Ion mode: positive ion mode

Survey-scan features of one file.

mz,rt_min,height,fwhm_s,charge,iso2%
490.329,6.91,2.2e4,3,1,6
608.323,6.91,2.1e4,3,1,8
184.073,6.91,1.7e4,3,-,-
240.099,6.91,8.4e3,3,-,-
506.360,6.91,8.4e3,3,-,-
323.640,6.91,8.3e3,3,2,-
524.785,6.91,8.1e3,2,-,-
290.669,6.91,6.2e3,2,-,-
364.254,6.91,6.1e3,3,-,-
543.343,6.91,5.8e3,2,2,-
294.187,6.91,4.5e3,3,2,-
592.345,6.91,4.0e3,3,1,-
312.362,6.93,1.8e4,3,-,-
125.083,6.93,6.9e3,7,-,-
343.288,6.94,6.6e3,5,-,-
239.966,6.94,4.0e3,4,-,-
99.513,6.94,7.3e3,24,-,-
277.216,6.94,5.4e3,3,1,-
603.534,6.94,5.1e3,22,-,-
614.359,6.94,5.0e3,5,-,-
311.295,6.94,4.6e3,3,-,-
625.391,6.95,6.3e3,8,1,-
217.104,6.95,5.8e3,8,-,-
91.504,6.95,9.0e3,31,-,-
184.985,6.96,6.7e3,21,-,-
185.114,6.96,5.7e3,22,-,-
627.533,6.96,5.6e3,14,-,-
215.092,6.96,5.5e3,31,-,-
225.911,6.96,8.4e3,21,1,-
125.086,6.96,6.9e3,3,-,-
229.139,6.96,4.2e3,3,-,-
140.998,6.97,1.2e4,30,-,-
309.204,6.97,1.2e4,3,-,-
115.963,6.97,7.4e3,31,-,-
478.330,6.97,2.8e4,4,1,-
158.027,6.97,2.4e4,31,-,-
399.769,6.97,1.6e4,21,1,-
165.990,6.97,8.3e3,69,-,-
371.766,6.97,5.6e3,23,-,-
412.777,6.97,5.4e3,22,-,-
450.290,6.97,4.7e3,7,-,-
282.635,6.98,7.5e3,3,-,-
605.549,6.98,6.3e3,31,1,-
413.272,6.98,5.8e3,12,-,-
90.507,6.98,2.1e4,31,-,-
548.294,6.98,7.6e3,3,1,-
527.316,6.98,6.0e3,3,-,-
564.261,6.98,5.9e3,3,1,-
530.322,6.99,7.1e3,2,-,-
367.320,6.99,2.6e4,3,1,-
480.404,7.00,2.5e4,3,1,-
780.551,7.00,2.2e4,2,1,-
448.289,7.00,1.1e4,2,-,-
441.186,7.00,8.2e3,2,-,-
798.540,7.00,8.1e3,2,-,-
754.534,7.00,7.7e3,2,-,-
581.370,7.00,7.1e3,7,1,-
832.583,7.00,6.9e3,2,1,-
804.552,7.00,6.4e3,2,-,-
893.555,7.00,6.2e3,2,-,-
756.550,7.00,6.2e3,4,-,-
294.670,7.00,4.7e3,2,2,-
285.241,7.00,4.6e3,2,-,-
768.578,7.00,4.4e3,2,-,-
867.540,7.00,1.6e4,2,1,-
806.568,7.00,1.2e4,4,1,-
583.267,7.00,8.6e3,3,1,-
302.614,7.00,6.7e3,3,-,-
588.257,7.00,6.5e3,2,-,-
640.427,7.00,5.5e3,3,2,-
495.238,7.00,4.9e3,3,-,-
403.231,7.00,4.8e3,2,-,-
329.160,7.00,4.5e3,2,-,-
542.264,7.00,4.2e3,2,-,-
628.381,7.00,4.1e3,3,1,-
338.346,7.01,9.6e3,2,-,-
151.034,7.01,7.2e3,1,-,-
269.643,7.02,3.4e4,2,2,-
566.276,7.02,2.4e4,2,1,-
518.257,7.02,2.0e4,5,1,-
520.775,7.02,1.5e4,3,-,-
512.283,7.02,1.0e4,4,2,-
529.257,7.02,9.6e3,3,2,-
579.270,7.02,5.5e3,3,-,-
577.245,7.02,4.9e3,4,1,-
273.166,7.02,3.1e4,4,2,-
760.930,7.02,2.5e4,3,2,-
261.650,7.02,2.1e4,4,-,-
504.712,7.02,1.6e4,2,-,-
290.140,7.02,1.4e4,4,-,-
501.527,7.02,1.4e4,3,-,-
252.649,7.02,1.2e4,4,2,-
732.551,7.02,1.1e4,8,-,-
459.218,7.02,8.7e3,4,-,-
752.937,7.02,8.5e3,3,2,-
291.137,7.02,6.8e3,2,-,-
769.912,7.02,6.7e3,3,2,-
270.625,7.02,5.9e3,3,-,-
993.594,7.02,5.8e3,3,2,-
367.180,7.02,5.4e3,4,2,-
746.594,7.02,5.2e3,10,-,-
510.285,7.02,5.0e3,3,-,-
942.559,7.02,4.3e3,2,-,-
486.601,7.03,1.9e4,1,-,-
487.914,7.03,1.8e4,3,-,-
940.531,7.03,1.7e4,3,1,-
500.245,7.03,1.7e4,5,-,-
958.541,7.03,1.6e4,3,1,-
443.251,7.03,9.9e3,3,-,-
271.984,7.03,9.4e3,3,-,-
975.123,7.03,6.7e3,3,2,-
982.610,7.03,5.7e3,1,2,-
268.626,7.03,4.5e3,4,-,-
484.103,7.03,2.9e4,3,-,-
464.703,7.03,2.9e4,3,-,-
341.639,7.03,2.3e4,2,1,-
963.956,7.03,2.0e4,2,1,-
464.814,7.03,1.1e4,2,-,-
271.980,7.03,9.2e3,5,-,-
503.295,7.03,8.0e3,3,-,-
281.151,7.03,6.2e3,4,-,-
489.355,7.03,5.8e3,4,-,-
897.488,7.03,4.8e3,3,-,-
514.632,7.05,3.9e3,3,-,-
527.484,7.06,2.9e4,2,-,-
184.074,7.06,2.6e4,4,-,-
531.309,7.06,2.4e4,3,2,-
530.141,7.06,1.3e4,2,-,-
527.601,7.06,1.1e4,2,-,-
781.949,7.06,1.1e4,3,1,-
500.799,7.06,8.9e3,3,-,-
491.796,7.06,7.4e3,3,2,-
522.556,7.06,6.9e3,2,-,-
532.809,7.06,4.9e3,3,-,-
773.961,7.06,4.8e3,3,2,-
282.673,7.06,2.6e4,3,2,-
528.918,7.06,2.1e4,3,-,-
294.188,7.06,1.6e4,3,2,-
442.388,7.06,9.8e3,3,1,-
794.988,7.06,7.6e3,3,2,-
291.650,7.06,7.0e3,2,-,-
283.661,7.06,7.0e3,4,-,-
272.659,7.06,4.7e3,4,-,-
805.025,7.07,2.3e4,2,2,-
535.858,7.07,1.6e4,3,2,-
533.308,7.07,8.6e3,3,2,-
797.036,7.07,5.4e3,2,2,-
312.162,7.07,4.9e3,4,-,-
289.647,7.07,4.1e3,3,-,-
552.331,7.07,1.6e4,3,2,-
535.358,7.07,1.4e4,3,1,-
311.162,7.07,1.0e4,4,2,-
541.295,7.07,1.0e4,3,2,-
554.334,7.07,9.1e3,3,2,-
375.214,7.07,4.8e3,3,3,-
601.404,7.07,4.7e3,3,-,-
600.402,7.08,1.6e4,3,1,-
323.638,7.08,1.1e4,3,2,-
592.347,7.08,8.7e3,4,1,27
808.026,7.08,8.4e3,2,1,-
626.302,7.08,7.6e3,3,-,-
303.192,7.08,7.5e3,4,2,-
839.520,7.08,6.0e3,2,2,-
332.625,7.08,5.6e3,3,-,-
546.775,7.08,2.9e4,2,-,-
290.665,7.08,2.7e4,3,2,-
625.312,7.08,1.1e4,3,-,-
546.894,7.08,5.0e3,2,-,-
370.364,7.08,4.8e3,6,1,-
315.649,7.08,4.8e3,3,1,-
631.329,7.09,2.5e4,3,1,-
646.277,7.09,1.7e4,4,1,19
614.337,7.09,7.0e3,3,1,-
632.331,7.09,6.0e3,3,-,-
622.384,7.09,5.3e3,3,1,-
630.302,7.09,4.6e3,4,-,-
355.283,7.09,5.5e3,3,-,-
468.394,7.09,4.5e3,2,-,-
478.328,7.10,8.0e3,7,1,-
235.206,7.10,6.5e3,3,-,-
97.991,7.11,9.1e3,9,-,-
570.470,7.11,8.8e3,3,1,-
84.960,7.11,8.6e3,8,-,-
627.538,7.11,4.7e3,2,-,-
217.104,7.11,4.3e3,3,-,-
496.339,7.11,8.9e3,4,1,-
535.330,7.11,8.6e3,3,2,-
724.531,7.11,6.2e3,3,-,-
514.810,7.11,4.0e3,2,-,-
868.547,7.12,4.6e3,5,-,-
385.293,7.12,3.9e3,4,-,-
807.566,7.12,3.9e3,2,-,-
503.242,7.13,3.3e4,2,-,-
475.280,7.13,1.0e4,7,-,-
441.297,7.13,9.7e3,3,1,-
371.763,7.13,4.7e3,4,-,-
503.247,7.13,3.4e4,3,-,-
508.747,7.13,2.1e4,2,-,-
339.288,7.13,1.1e4,8,1,-
336.324,7.13,9.0e3,3,1,-
